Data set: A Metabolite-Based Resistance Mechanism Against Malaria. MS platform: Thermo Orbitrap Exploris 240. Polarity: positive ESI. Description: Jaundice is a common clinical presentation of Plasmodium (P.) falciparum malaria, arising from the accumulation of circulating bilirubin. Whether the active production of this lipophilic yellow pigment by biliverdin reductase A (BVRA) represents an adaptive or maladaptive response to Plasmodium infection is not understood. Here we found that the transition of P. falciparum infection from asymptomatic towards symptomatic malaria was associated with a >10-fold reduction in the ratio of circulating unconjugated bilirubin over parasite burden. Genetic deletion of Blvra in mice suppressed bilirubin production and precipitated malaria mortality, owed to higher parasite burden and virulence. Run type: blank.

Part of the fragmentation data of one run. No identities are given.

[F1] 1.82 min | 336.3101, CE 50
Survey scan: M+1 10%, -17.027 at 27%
ms2 = [(110.9081,93),(114.0742,82),(140.9873,93),(142.0140,100)]

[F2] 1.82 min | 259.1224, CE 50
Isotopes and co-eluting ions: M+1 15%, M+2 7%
ms2 = [(84.2385,36),(98.5025,35),(99.5648,35),(167.0728,100),(259.1237,46)]

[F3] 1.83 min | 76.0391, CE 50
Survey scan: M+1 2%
ms2 = [(67.2415,19),(76.0392,100)]

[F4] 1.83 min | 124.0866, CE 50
ms2 = [(42.0338,90),(124.0865,100)]

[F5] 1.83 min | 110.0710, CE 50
ms2 = [(65.8999,20),(110.0713,100)]

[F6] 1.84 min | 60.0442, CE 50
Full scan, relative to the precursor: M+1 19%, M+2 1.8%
ms2 = [(42.0337,1),(43.0178,35),(60.0443,100)]

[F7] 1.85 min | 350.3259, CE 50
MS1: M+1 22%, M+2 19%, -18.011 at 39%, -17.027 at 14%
ms2 = [(88.8608,93),(91.0156,84),(210.9730,79),(294.0950,100)]

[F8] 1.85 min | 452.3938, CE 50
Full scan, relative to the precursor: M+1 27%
ms2 = [(56.9115,83),(89.0596,100),(160.9909,75),(163.1109,74)]

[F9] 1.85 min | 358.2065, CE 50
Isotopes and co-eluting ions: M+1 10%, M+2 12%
ms2 = [(63.3953,100),(69.9479,97),(120.3200,94),(171.5752,93),(193.2500,87),(207.6582,86),(207.7651,94)]

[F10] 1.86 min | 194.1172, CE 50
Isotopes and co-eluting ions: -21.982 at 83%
ms2 = [(58.0649,24),(107.0494,29),(135.0442,100),(194.1183,61)]

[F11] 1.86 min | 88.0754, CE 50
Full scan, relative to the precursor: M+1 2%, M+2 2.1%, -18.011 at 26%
ms2 = [(70.0652,36),(88.0756,100)]

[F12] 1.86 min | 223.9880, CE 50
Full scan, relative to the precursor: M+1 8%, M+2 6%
ms2 = [(76.9335,84),(84.3236,79),(124.4620,83),(144.6289,100),(193.5424,98),(222.2367,90)]

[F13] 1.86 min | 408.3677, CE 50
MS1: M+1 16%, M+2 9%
ms2 = [(114.1726,80),(129.1786,77),(178.2544,77),(208.5808,84),(264.8000,73),(357.9091,100),(357.9632,95)]

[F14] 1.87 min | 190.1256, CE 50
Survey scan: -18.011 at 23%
ms2 = [(57.0698,93),(94.4854,100),(100.7252,92),(128.3761,89),(141.4704,77)]

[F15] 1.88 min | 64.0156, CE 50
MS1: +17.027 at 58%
ms2 = [(40.9032,78),(40.9396,72),(41.8973,96),(42.0532,80),(42.4563,85),(43.7818,81),(45.5649,81),(47.2928,76),(47.9863,90),(48.2742,100),(48.6321,80),(50.4377,79),(51.5850,81),(51.8035,95),(54.3677,76),(55.4884,93),(55.8207,81),(57.4094,83),(58.5401,81),(61.1262,80)]

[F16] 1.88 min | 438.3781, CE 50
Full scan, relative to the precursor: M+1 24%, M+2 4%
ms2 = [(89.0596,100),(145.9362,78),(269.9582,91),(295.6889,70),(321.6609,79)]

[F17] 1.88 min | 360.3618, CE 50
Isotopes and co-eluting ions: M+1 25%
ms2 = [(60.6210,52),(90.7866,49),(91.0544,100),(107.3340,45),(284.7844,46),(360.3647,67)]

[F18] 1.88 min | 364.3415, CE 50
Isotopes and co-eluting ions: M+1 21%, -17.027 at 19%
ms2 = [(54.3332,100),(78.1972,88)]

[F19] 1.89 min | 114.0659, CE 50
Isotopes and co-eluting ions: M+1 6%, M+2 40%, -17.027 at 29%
ms2 = [(44.0494,79),(68.0500,17),(90.9102,13),(114.0662,100)]

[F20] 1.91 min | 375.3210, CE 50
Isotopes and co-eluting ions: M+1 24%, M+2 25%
ms2 = [(66.4497,100),(66.9171,81),(93.7104,90),(111.2837,81),(272.7000,87)]

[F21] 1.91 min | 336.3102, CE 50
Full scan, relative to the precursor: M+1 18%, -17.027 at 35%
ms2 = [(51.6780,72),(64.8751,82),(71.6432,100),(97.8578,79),(118.0725,70),(191.6252,69),(202.9420,64)]

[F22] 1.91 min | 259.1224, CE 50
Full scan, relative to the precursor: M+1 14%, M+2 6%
ms2 = [(86.4829,21),(95.6702,21),(167.0735,100),(199.1975,21)]

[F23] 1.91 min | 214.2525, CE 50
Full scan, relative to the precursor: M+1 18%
ms2 = [(73.9222,84),(135.1750,72),(145.1506,68),(166.1581,78),(214.2534,100)]

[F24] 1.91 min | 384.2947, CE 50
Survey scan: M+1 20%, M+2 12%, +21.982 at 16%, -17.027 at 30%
ms2 = [(96.4975,86),(357.3312,82),(358.8631,100)]

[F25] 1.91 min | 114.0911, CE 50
ms2 = [(44.0494,100),(114.0914,55)]

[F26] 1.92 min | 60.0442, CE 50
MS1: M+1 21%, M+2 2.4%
ms2 = [(42.0338,1),(43.0178,37),(60.0443,100)]

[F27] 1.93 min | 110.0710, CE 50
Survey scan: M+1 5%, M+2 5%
ms2 = [(42.0338,16),(49.9267,13),(69.0446,21),(74.9332,14),(85.9925,14),(110.0714,100)]

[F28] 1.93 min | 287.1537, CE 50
ms2 = [(97.0048,40),(129.8928,22),(135.8329,21),(177.0679,45),(180.0807,100),(181.0889,31)]

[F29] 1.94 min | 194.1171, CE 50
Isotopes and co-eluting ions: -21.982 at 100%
ms2 = [(58.0651,42),(107.0491,35),(135.0434,100),(194.1161,38)]

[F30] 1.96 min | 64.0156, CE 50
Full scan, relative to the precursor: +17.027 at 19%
ms2 = [(51.8955,84),(52.0480,100)]

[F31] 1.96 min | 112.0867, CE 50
ms2 = [(49.9669,13),(59.0725,12),(112.0870,100)]

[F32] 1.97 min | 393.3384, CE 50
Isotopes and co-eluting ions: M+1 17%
ms2 = [(61.0889,19),(180.0355,16),(251.1669,48),(306.1195,16),(322.2526,100)]

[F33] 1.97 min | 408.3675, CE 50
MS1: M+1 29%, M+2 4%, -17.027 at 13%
ms2 = [(65.6701,91),(70.8093,91),(78.6580,85),(124.4870,85),(239.8258,93),(321.9041,100),(351.8156,91)]

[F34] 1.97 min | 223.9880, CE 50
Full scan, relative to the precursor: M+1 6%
ms2 = [(72.5024,100),(90.1810,97)]

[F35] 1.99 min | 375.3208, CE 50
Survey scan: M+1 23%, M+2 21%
ms2 = [(52.9343,80),(61.9590,84),(127.8515,86),(129.1720,100)]

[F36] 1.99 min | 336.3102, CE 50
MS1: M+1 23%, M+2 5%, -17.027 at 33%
ms2 = [(52.4290,79),(65.2029,87),(73.0073,84),(74.6549,90),(82.0123,84),(148.7838,81),(221.6338,83),(333.2988,100)]

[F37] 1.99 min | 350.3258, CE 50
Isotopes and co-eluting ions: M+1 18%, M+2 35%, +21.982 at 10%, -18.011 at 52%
ms2 = [(52.2990,87),(79.2540,93),(89.2305,83),(112.0075,93),(170.2204,92),(250.4941,100)]

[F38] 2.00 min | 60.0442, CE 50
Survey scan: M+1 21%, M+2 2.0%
ms2 = [(42.0337,1),(43.0178,33),(60.0443,100)]

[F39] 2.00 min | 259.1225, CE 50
ms2 = [(58.0651,90),(131.8363,28),(167.0731,100),(259.1228,32)]

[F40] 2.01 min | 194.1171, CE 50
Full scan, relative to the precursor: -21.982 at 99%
ms2 = [(45.9499,14),(58.0652,38),(107.0490,19),(135.0439,100),(194.1177,46)]
